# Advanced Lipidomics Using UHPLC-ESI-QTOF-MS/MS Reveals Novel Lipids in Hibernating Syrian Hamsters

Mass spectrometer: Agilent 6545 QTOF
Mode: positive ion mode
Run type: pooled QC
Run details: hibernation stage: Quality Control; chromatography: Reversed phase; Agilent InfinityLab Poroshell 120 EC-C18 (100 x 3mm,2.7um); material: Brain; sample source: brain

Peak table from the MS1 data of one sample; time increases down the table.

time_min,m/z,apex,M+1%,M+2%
6.27,734.496,1.5e3,-,-
6.27,832.549,1.1e3,56,-
6.28,748.527,1.6e3,54,-
6.28,300.202,1.6e3,-,-
6.28,776.562,1.4e3,53,-
6.28,736.494,7.5e2,-,-
6.30,878.491,2.8e3,49,104
6.30,862.607,1.3e3,56,33
6.30,140.126,1.2e3,-,-
6.30,826.536,1.0e3,50,-
6.30,982.475,8.3e2,59,-
6.32,858.506,6.2e3,54,14
6.32,856.510,5.2e3,53,-
6.32,383.331,2.8e3,27,-
6.32,900.473,1.7e3,55,-
6.32,894.578,1.2e3,52,-
6.32,569.383,1.2e3,-,-
6.33,445.369,3.4e3,32,-
6.33,840.584,8.6e2,-,-
6.35,564.429,2.3e3,40,-
6.35,754.537,2.2e3,43,-
6.35,717.576,1.9e3,47,-
6.35,167.154,1.3e3,-,-
6.37,819.514,3.4e3,47,18
6.37,797.532,2.9e3,48,-
6.37,677.558,9.3e2,-,-
6.38,784.512,8.9e3,45,-
6.38,625.519,8.4e3,-,-
6.38,726.587,8.3e3,50,-
6.38,766.580,6.3e3,46,13
6.38,912.622,4.5e3,51,23
6.38,868.518,3.9e3,48,18
6.38,814.558,3.7e3,45,18
6.38,876.551,2.3e3,60,-
6.38,807.497,1.4e3,-,-
6.38,841.497,1.4e3,61,-
6.38,950.518,1.1e3,47,-
6.38,788.588,1.1e3,54,-
6.40,828.476,1.3e3,55,-
6.43,494.566,2.9e3,41,-
6.43,806.493,2.4e3,-,-
6.43,124.112,1.8e3,-,-
6.43,333.334,1.1e3,-,-
6.43,850.459,8.3e2,54,-
6.43,171.155,7.9e2,-,-
6.45,721.585,7.7e3,45,14
6.45,184.170,1.7e3,-,-
6.45,743.568,1.3e3,-,-
6.47,762.507,8.1e3,52,18
6.47,1181.750,9.2e2,60,-
6.48,866.600,8.8e2,63,-
6.48,869.579,7.5e2,-,-
6.50,730.538,6.3e3,45,21
6.50,752.522,5.7e3,52,-
6.50,795.516,1.3e3,-,-
6.50,757.478,1.2e3,44,-
6.50,735.497,9.7e2,61,-
6.50,773.533,7.6e2,-,-
6.52,601.518,3.7e3,44,-
6.52,689.558,1.7e3,49,-
6.52,105.029,1.3e3,-,-
6.53,657.234,2.5e3,30,-
6.53,760.511,2.4e3,55,-
6.53,138.128,2.1e3,-,-
6.53,966.482,1.1e3,94,-
6.53,688.493,9.8e2,-,-
6.53,842.589,9.3e2,-,-
6.55,832.509,2.8e3,-,-
6.55,955.491,1.3e3,89,-
6.55,838.607,1.2e3,65,-
6.55,802.536,1.1e3,45,-
6.55,1209.781,9.5e2,59,-
6.55,876.473,8.2e2,-,-
6.55,977.473,8.0e2,84,-
6.57,549.489,8.3e2,-,-
6.58,854.492,1.4e3,-,-
6.58,873.548,8.9e2,59,-
6.58,339.289,8.4e2,-,-
6.60,719.533,4.9e3,44,-
6.60,613.519,3.2e3,37,-
6.60,740.525,2.6e3,35,-
6.60,678.507,1.9e3,46,-
6.60,554.442,1.5e3,36,-
6.60,659.516,1.5e3,49,-
6.60,698.499,1.4e3,51,-
6.60,895.531,1.2e3,-,-
6.60,917.512,7.6e2,-,-
6.62,888.621,2.6e3,56,19
6.62,692.524,8.1e2,-,-
6.63,819.564,8.6e3,46,14
6.63,808.560,8.1e3,57,-
6.63,852.525,8.0e3,50,20
6.63,710.592,7.7e3,47,15
6.63,778.538,3.3e3,50,-
6.63,685.530,2.6e3,44,-
6.63,934.527,1.9e3,54,32
6.63,790.551,1.5e3,49,-
6.63,848.590,1.2e3,74,-
6.63,1040.473,1.1e3,-,-
6.63,770.613,9.2e2,73,-
6.63,566.550,8.5e2,-,-
6.63,874.505,8.3e2,-,-
6.63,792.594,8.2e2,-,-
6.65,103.131,2.3e3,-,-
6.65,717.576,1.3e3,54,-
6.65,214.253,1.1e3,-,-
6.65,783.492,1.1e3,-,-
6.65,845.555,8.0e2,-,-
6.65,419.275,7.8e2,-,-
6.67,804.553,5.7e3,60,-
6.67,585.523,1.1e3,40,-
6.67,385.273,8.8e2,-,-
6.67,234.185,8.5e2,-,-
6.67,573.462,7.7e2,-,-
6.68,385.346,5.7e3,31,-
6.70,760.500,2.8e3,-,-
6.72,782.474,1.3e3,-,-
6.73,838.538,3.1e3,44,17
6.73,792.553,2.5e3,-,-
6.73,733.478,1.9e3,-,-
6.73,711.496,1.7e3,47,-
6.73,599.503,1.6e3,46,-
6.73,827.601,1.1e3,40,-
6.73,755.459,1.0e3,52,-
6.75,732.598,8.6e2,-,-
6.75,874.605,7.6e2,48,-
6.75,926.574,7.6e2,75,-
6.77,611.539,1.2e3,-,-
6.77,816.555,8.8e2,67,-
6.78,116.144,1.1e3,-,-
6.78,871.568,8.1e2,64,-
6.80,832.504,1.5e3,-,-
6.82,551.503,4.5e3,37,-
6.82,718.538,2.0e3,-,-
6.82,833.511,1.6e3,-,-
6.82,445.374,1.2e3,-,-
6.82,165.055,9.6e2,-,-
6.83,762.507,3.5e3,53,-
6.83,822.528,1.5e3,57,-
6.83,465.390,1.4e3,-,-
6.85,855.495,7.9e2,-,-
6.87,824.583,7.8e2,-,-
6.88,754.537,6.0e3,49,-
6.88,795.564,5.9e3,55,16
6.88,714.507,1.5e3,43,-
6.88,828.551,1.2e3,52,-
6.88,833.581,1.1e3,63,-
6.88,723.586,9.6e2,45,-
6.88,737.510,9.6e2,-,-
6.88,750.508,8.6e2,46,-
6.90,704.522,1.9e3,49,-
6.90,818.569,1.6e3,52,20
6.90,361.274,1.3e3,-,-
6.90,759.493,1.1e3,-,-
6.90,862.623,1.0e3,52,92
6.90,754.619,9.5e2,71,-
6.92,745.550,1.9e3,-,-
6.92,803.521,8.5e2,-,-
6.92,575.502,8.2e2,44,-
6.93,880.584,2.7e3,59,20
6.95,468.441,5.3e3,34,-
6.95,443.345,9.7e2,-,-
6.97,859.530,5.7e3,54,-
6.97,742.539,1.7e3,46,-
6.97,717.575,9.3e2,52,-
6.97,963.515,7.7e2,44,-
6.98,881.512,2.9e3,51,21
6.98,1069.459,7.4e2,-,-
7.00,651.535,7.9e3,46,17
7.00,783.568,4.1e3,48,15
7.00,911.563,3.8e3,57,20
7.00,856.584,2.7e3,54,16
7.00,768.554,2.4e3,60,21
7.00,955.528,2.0e3,56,23
7.00,928.589,1.8e3,57,-
7.01,933.546,3.4e3,57,22
7.01,526.293,7.7e2,-,-
7.03,850.606,1.6e3,60,-
7.05,764.522,5.7e3,49,-
7.05,786.526,2.7e3,50,-
7.08,730.619,5.5e3,46,16
7.08,752.601,2.1e3,57,-
7.08,745.498,1.4e3,67,-
7.08,854.540,1.3e3,49,-
7.10,551.503,5.2e3,37,10
7.10,798.527,1.2e3,-,-
7.10,748.590,8.1e2,-,-
7.10,767.480,7.8e2,61,-
7.10,171.156,7.6e2,-,-
7.11,730.538,4.1e3,44,-
7.11,600.470,1.7e3,-,-
7.11,112.095,1.5e3,-,-
7.11,586.439,1.0e3,-,-
7.11,776.525,8.9e2,-,-
7.13,644.492,2.8e3,44,-
7.13,510.488,2.5e3,41,-
7.13,492.477,2.1e3,37,-
7.13,532.469,1.8e3,48,-
7.13,840.546,7.4e2,-,-
7.15,603.535,8.1e3,42,10
